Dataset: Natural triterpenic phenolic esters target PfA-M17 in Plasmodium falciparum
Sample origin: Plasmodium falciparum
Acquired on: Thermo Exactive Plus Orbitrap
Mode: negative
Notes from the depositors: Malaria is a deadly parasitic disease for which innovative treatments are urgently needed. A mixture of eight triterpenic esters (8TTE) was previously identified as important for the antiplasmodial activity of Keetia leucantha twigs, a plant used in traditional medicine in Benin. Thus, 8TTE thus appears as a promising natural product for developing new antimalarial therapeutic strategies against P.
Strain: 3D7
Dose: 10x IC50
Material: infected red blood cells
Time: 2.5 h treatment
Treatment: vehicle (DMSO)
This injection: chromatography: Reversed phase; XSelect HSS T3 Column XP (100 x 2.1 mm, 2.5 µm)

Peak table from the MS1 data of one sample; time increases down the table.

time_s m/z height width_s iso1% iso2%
437 250.156 9.8e5 5 16 32
437 286.133 5.5e5 5 14 67
438 136.891 4.9e5 5 - -
439 134.894 1.5e6 4 - -
439 226.143 4.4e5 6 - -
440 204.090 7.8e5 24 - -
440 141.016 5.8e5 13 6 -
440 314.904 5.4e5 11 - -
440 216.927 4.9e5 13 - -
440 218.088 3.9e5 19 - -
442 154.927 9.4e5 6 - -
442 259.021 3.3e6 5 7 -
442 356.997 1.0e6 5 7 3
443 134.894 5.5e5 4 - -
443 304.113 5.5e5 5 12 -
443 119.034 4.7e5 18 - -
444 154.927 9.4e5 2 - -
444 87.044 3.6e6 4 - -
445 92.927 4.1e5 7 - -
447 132.946 4.0e6 3 - -
447 87.045 3.3e6 2 - -
447 177.039 4.7e5 7 - -
450 87.044 3.7e6 9 - -
450 146.045 1.4e6 5 7 1
456 87.044 3.5e6 3 - -
456 96.969 3.3e6 5 - -
456 92.927 5.5e5 14 - -
456 260.153 2.3e6 13 14 -
456 144.034 5.4e5 17 - -
456 89.024 4.4e5 2 - -
456 146.031 3.7e5 16 5 -
458 157.024 1.5e6 6 5 -
459 125.000 7.1e5 2 - -
460 141.016 5.7e5 2 - -
460 128.035 4.0e5 2 - -
461 125.000 3.3e6 4 3 36
461 90.027 2.8e6 4 - -
461 132.945 2.6e6 12 - -
461 197.807 2.6e6 4 3 44
461 194.945 1.7e6 3 - -
461 155.001 1.1e6 2 - -
461 146.982 9.3e5 2 6 56
461 176.935 4.8e5 23 - -
462 195.810 1.9e6 4 3 -
462 119.034 7.7e5 76 5 -
462 179.055 4.7e5 2 - -
462 132.945 2.2e6 4 - -
462 171.026 1.7e6 4 5 -
462 146.982 1.5e6 3 4 35
462 187.000 1.1e6 4 - -
462 134.894 1.1e6 8 - -
462 201.037 5.7e5 3 - -
462 94.980 5.3e5 4 - -
463 194.945 1.4e6 22 - -
464 164.011 3.5e6 4 6 35
465 129.038 3.7e6 2 2 -
465 144.029 2.1e6 5 5 -
465 103.040 1.8e6 5 - -
465 126.019 1.2e6 5 5 18
465 226.011 8.9e5 5 4 -
465 185.993 5.7e5 5 - -
466 155.001 1.3e6 17 3 -
468 250.156 5.9e5 35 - -
469 159.102 4.5e5 80 - -
470 218.088 2.0e6 27 - -
470 216.091 3.1e6 38 - -
470 268.982 1.0e6 9 3 -
470 343.018 4.9e5 7 7 -
470 206.982 4.7e5 9 - -
470 197.057 3.8e5 56 - -
472 103.040 3.2e6 2 - -
472 228.964 6.9e5 9 - -
473 116.972 1.8e6 11 - -
473 92.927 1.4e6 15 - -
473 284.154 8.8e5 46 - -
473 265.167 8.4e5 50 13 -
473 253.008 4.7e5 9 - -
473 217.047 4.1e5 52 7 -
474 287.050 6.1e5 5 13 -
474 286.151 5.7e5 42 - -
475 321.230 9.1e5 43 - -
475 252.172 7.7e5 47 - -
476 147.029 6.3e5 5 5 -
477 103.040 3.8e6 2 - -
477 89.024 2.5e6 2 - -
477 116.972 1.9e6 3 - -
477 267.064 7.5e5 14 9 -
478 103.039 4.0e6 2 - -
478 216.927 4.8e5 28 - -
478 156.924 9.0e5 36 - -
480 154.927 2.7e6 30 - -
480 178.972 2.3e6 66 - -
480 322.169 4.2e5 42 - -
481 92.927 1.5e6 8 - -
481 194.058 4.2e5 61 - -
481 195.042 1.9e6 30 - -
481 272.154 4.4e5 48 - -
482 197.039 6.7e5 70 - -
482 116.928 5.1e5 72 - -
483 116.972 2.2e6 14 - -
483 334.032 1.0e6 7 12 -
483 118.969 8.3e5 67 - -
483 211.000 5.1e5 7 - -
483 249.054 5.0e5 5 9 -
484 110.985 1.8e6 2 - -
484 217.002 1.7e6 40 - -
486 247.092 3.6e6 6 10 1
486 110.985 3.4e6 2 1 -
486 103.040 3.0e6 2 - -
487 283.069 4.5e5 7 11 30
487 110.985 3.9e6 6 1 -
487 168.943 1.0e6 8 - -
487 192.987 7.9e5 8 - -
487 146.961 5.1e5 8 - -
487 265.048 4.6e5 5 7 -
487 208.961 4.3e5 8 - -
488 154.991 5.6e5 8 - -
489 218.088 1.6e6 16 - -
492 229.010 2.6e6 18 - -
493 217.082 1.1e6 5 - -
493 253.058 4.4e5 5 11 33
494 211.073 2.3e6 67 9 34
494 116.972 2.2e6 11 - -
494 154.927 1.9e6 15 - -
494 92.927 1.6e6 21 - -
494 194.094 1.7e6 60 10 36
494 94.925 1.1e6 54 - -
497 114.895 1.1e6 6 - -
497 116.893 1.0e6 5 - -
497 118.890 3.9e5 6 - -
498 307.078 9.2e5 2 - -
498 262.038 4.4e5 5 9 31
500 103.040 3.7e6 2 - -
500 203.081 2.7e6 6 11 -
500 239.058 4.1e5 6 11 39
501 306.066 4.3e5 3 - -
501 426.033 3.8e5 8 14 -
501 404.051 9.9e5 8 - -
501 364.033 6.4e5 8 10 -
501 160.061 4.5e5 6 - -
502 613.157 5.6e5 5 21 8
503 328.057 3.1e6 7 11 4
503 89.024 2.2e6 21 - -
503 325.113 1.2e6 11 14 -
503 266.151 3.8e5 66 - -
508 116.972 2.1e6 21 - -
508 195.042 1.9e6 41 - -
508 160.998 1.3e6 50 5 -
509 154.927 1.7e6 21 - -
513 162.995 3.9e5 49 - -
521 223.019 3.6e6 33 - -
521 217.002 2.0e6 30 - -
522 219.086 2.1e6 27 - -
522 127.001 1.5e6 57 - -
522 201.024 9.4e5 68 14 15
522 171.026 9.3e5 45 - -
522 228.159 4.2e5 72 - -
522 181.008 8.3e5 18 - -
522 305.021 4.5e5 30 - -
524 156.990 1.1e6 64 - -
524 259.021 9.7e5 14 7 -
524 216.159 5.7e5 50 - -
525 89.024 1.9e6 12 - -
525 130.050 1.3e6 7 4 -
527 116.972 1.5e6 9 - -
528 159.065 9.8e5 34 8 -
528 158.081 5.3e5 46 10 -
529 185.042 2.7e6 34 - -
529 219.086 2.3e6 11 10 -
529 169.047 9.0e5 30 7 -
529 99.006 8.3e5 29 - -
529 155.032 5.8e5 12 - -
529 158.118 2.3e6 24 9 -
529 181.008 9.3e5 11 - -
530 235.117 7.6e5 38 12 -
530 289.031 4.5e5 23 - -
531 200.164 1.9e6 18 12 -
531 217.107 8.0e5 36 12 -
532 230.175 4.3e5 32 14 -
532 113.021 3.8e5 25 - -
532 214.180 2.0e6 17 13 -
533 143.990 1.6e6 2 - -
534 97.964 7.3e5 2 - -
535 146.965 3.7e6 2 - -
535 188.016 1.4e6 5 - -
535 119.946 8.1e5 5 - -
535 181.946 5.8e5 6 - -
536 155.009 6.7e5 2 - -
536 225.993 4.1e5 12 - -
538 159.964 6.7e5 10 - -
539 143.991 2.3e6 4 - -
540 155.009 1.3e6 7 6 -
542 143.991 2.9e6 6 - -
542 96.969 1.3e6 4 - -
543 97.964 8.0e5 5 - -
546 249.054 1.9e6 7 10 -
547 158.118 3.0e6 5 - -
548 89.024 1.4e6 5 - -
548 158.081 4.1e5 30 - -
549 96.969 3.5e6 18 - -
